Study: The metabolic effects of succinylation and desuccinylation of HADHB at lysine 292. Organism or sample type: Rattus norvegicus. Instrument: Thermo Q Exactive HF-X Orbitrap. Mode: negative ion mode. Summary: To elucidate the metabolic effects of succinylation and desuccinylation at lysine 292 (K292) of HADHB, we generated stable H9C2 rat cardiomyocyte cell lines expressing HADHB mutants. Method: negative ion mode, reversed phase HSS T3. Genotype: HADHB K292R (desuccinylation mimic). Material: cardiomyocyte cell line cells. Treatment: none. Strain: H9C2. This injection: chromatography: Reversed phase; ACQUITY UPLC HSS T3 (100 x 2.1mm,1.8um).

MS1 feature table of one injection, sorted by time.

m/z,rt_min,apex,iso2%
173.046,8.66,8.0e5,-
148.062,8.66,7.9e5,-
175.061,8.66,7.8e5,-
187.061,8.66,7.7e5,-
135.894,8.66,6.7e5,-
187.073,8.66,6.3e5,-
135.067,8.66,6.1e5,-
599.072,8.66,5.9e5,-
150.030,8.66,5.7e5,-
327.291,8.66,5.2e5,-
142.040,8.66,5.0e5,-
162.078,8.66,4.9e5,-
868.185,8.66,4.7e5,-
529.392,8.66,4.6e5,-
721.149,8.68,6.2e5,-
165.018,8.68,5.7e5,-
105.045,8.69,1.0e6,-
348.301,8.69,8.1e5,-
574.497,8.72,2.1e6,-
326.252,8.72,7.1e5,-
557.421,8.72,4.5e5,-
421.368,8.73,5.4e6,-
297.047,8.73,5.1e6,-
297.280,8.73,4.9e6,-
287.993,8.73,4.5e6,-
819.513,8.73,4.4e6,-
745.501,8.73,3.4e6,-
311.295,8.73,3.1e6,-
295.263,8.73,3.1e6,-
379.321,8.73,2.5e6,-
473.281,8.73,2.5e6,-
299.026,8.73,2.4e6,-
486.287,8.73,2.3e6,-
771.524,8.73,2.3e6,-
769.501,8.73,2.0e6,-
817.502,8.73,1.7e6,-
225.024,8.73,1.4e6,-
221.082,8.73,8.8e5,-
597.306,8.74,5.2e6,-
883.532,8.74,4.9e6,-
697.359,8.74,4.8e6,-
772.525,8.74,4.7e6,-
132.867,8.74,3.9e6,-
720.495,8.74,3.5e6,-
118.968,8.74,2.8e6,-
241.071,8.74,2.4e6,-
742.541,8.74,2.3e6,-
762.515,8.74,2.0e6,-
861.550,8.74,1.6e6,-
143.990,8.74,1.5e6,-
725.535,8.74,1.5e6,-
771.511,8.74,1.3e6,-
740.523,8.74,1.2e6,-
734.513,8.74,9.3e5,-
95.024,8.74,9.2e5,-
80.279,8.74,7.6e5,-
83.170,8.74,7.4e5,-
167.036,8.74,5.4e5,-
480.310,8.75,5.9e6,-
457.226,8.75,4.8e6,-
766.539,8.75,4.8e6,-
134.864,8.75,4.2e6,-
317.977,8.75,4.0e6,-
764.528,8.75,3.9e6,-
283.029,8.75,3.8e6,-
459.226,8.75,3.5e6,-
500.275,8.75,3.2e6,-
318.974,8.75,2.5e6,-
775.538,8.75,2.4e6,-
313.982,8.75,2.4e6,-
716.525,8.75,2.3e6,-
788.534,8.75,2.2e6,-
833.515,8.75,1.9e6,-
389.290,8.75,1.8e6,-
136.862,8.75,1.4e6,-
583.379,8.75,1.2e6,-
759.562,8.75,1.2e6,-
171.027,8.75,1.2e6,-
824.574,8.75,1.2e6,-
390.268,8.75,9.5e5,-
146.045,8.75,9.3e5,-
180.956,8.75,9.0e5,-
672.500,8.75,8.8e5,-
564.258,8.75,8.4e5,-
293.179,8.75,7.7e5,-
295.228,8.75,7.6e5,-
864.571,8.75,7.2e5,-
303.232,8.75,7.2e5,-
139.039,8.75,5.2e5,-
291.988,8.77,4.8e6,-
412.931,8.77,4.0e6,-
249.978,8.77,3.9e6,-
269.249,8.77,3.4e6,-
411.935,8.77,3.2e6,-
868.611,8.77,2.6e6,-
687.547,8.77,2.5e6,30
866.595,8.77,2.2e6,-
409.937,8.77,2.1e6,-
212.927,8.77,2.0e6,-
211.928,8.77,1.9e6,-
207.933,8.77,1.9e6,-
297.152,8.77,1.6e6,-
279.232,8.77,1.5e6,-
805.577,8.77,1.5e6,-
188.984,8.77,1.4e6,-
405.941,8.77,1.1e6,-
850.593,8.77,9.3e5,-
438.297,8.77,9.2e5,-
714.511,8.77,8.5e5,-
715.507,8.77,7.0e5,-
508.342,8.77,5.9e5,-
814.562,8.77,5.7e5,-
688.488,8.77,5.1e5,-
792.571,8.78,5.3e6,-
844.608,8.78,5.1e6,-
842.596,8.78,3.4e6,-
243.061,8.78,2.3e6,-
297.242,8.78,2.2e6,-
417.322,8.78,1.9e6,-
830.593,8.78,1.1e6,-
892.608,8.78,9.0e5,-
520.267,8.78,7.9e5,-
267.944,8.78,7.4e5,-
744.552,8.78,6.2e5,-
136.033,8.78,6.0e5,-
184.885,8.79,5.2e6,-
186.882,8.79,2.9e6,-
240.969,8.79,1.8e6,-
737.537,8.79,1.6e6,-
778.563,8.79,1.6e6,-
461.368,8.79,9.2e5,-
380.319,8.79,8.0e5,-
188.881,8.79,6.7e5,-
244.964,8.79,4.9e5,-
114.055,8.80,5.2e6,-
118.050,8.80,2.4e6,-
151.025,8.80,2.0e6,-
225.933,8.80,1.1e6,-
129.037,8.80,1.0e6,-
194.877,8.80,9.4e5,-
799.536,8.80,6.3e5,-
271.228,8.80,4.7e5,-
183.004,8.82,2.5e6,-
164.071,8.82,1.7e6,-
196.875,8.82,7.9e5,-
215.032,8.82,4.0e5,-
88.003,8.83,1.6e6,-
346.055,8.83,1.5e6,-
242.966,8.83,8.4e5,-
192.880,8.83,7.1e5,-
103.002,8.83,4.2e5,-
828.515,8.84,4.4e5,-
94.980,8.85,1.9e6,-
323.027,8.85,7.2e5,-
392.120,8.85,5.8e5,-
164.835,8.87,2.1e6,-
192.957,8.87,1.5e6,-
170.833,8.87,1.1e6,-
174.828,8.87,4.7e5,-
434.130,8.87,4.7e5,-
172.830,8.88,9.8e5,-
168.836,8.88,9.0e5,-
258.987,8.88,5.5e5,-
158.846,8.88,4.9e5,-
267.233,8.88,4.6e5,-
523.943,8.89,9.8e5,-
203.886,8.89,7.3e5,-
262.959,8.89,6.4e5,-
197.808,8.90,3.9e6,-
195.810,8.90,2.9e6,-
221.852,8.90,1.1e6,-
179.909,8.90,9.8e5,-
257.819,8.90,7.8e5,-
255.822,8.90,7.5e5,-
137.986,8.90,6.7e5,-
177.844,8.90,6.6e5,-
141.935,8.90,5.0e5,-
78.961,8.90,4.7e5,-
156.943,8.90,4.4e5,-
260.973,8.90,4.1e5,-
177.912,8.92,3.4e6,-
154.927,8.92,2.4e6,-
134.894,8.92,2.3e6,-
92.927,8.92,2.1e6,-
199.804,8.92,1.4e6,-
219.855,8.92,1.1e6,-
174.886,8.92,9.5e5,-
119.946,8.92,9.4e5,-
153.868,8.92,9.3e5,-
202.956,8.92,9.1e5,-
611.948,8.92,5.5e5,-
266.090,8.92,5.2e5,-
135.970,8.92,4.3e5,-
146.965,8.93,5.3e6,-
99.925,8.93,3.3e6,-
136.891,8.93,9.3e5,-
143.990,8.93,9.2e5,-
179.840,8.93,9.2e5,-
243.899,8.93,7.9e5,-
198.931,8.93,7.5e5,-
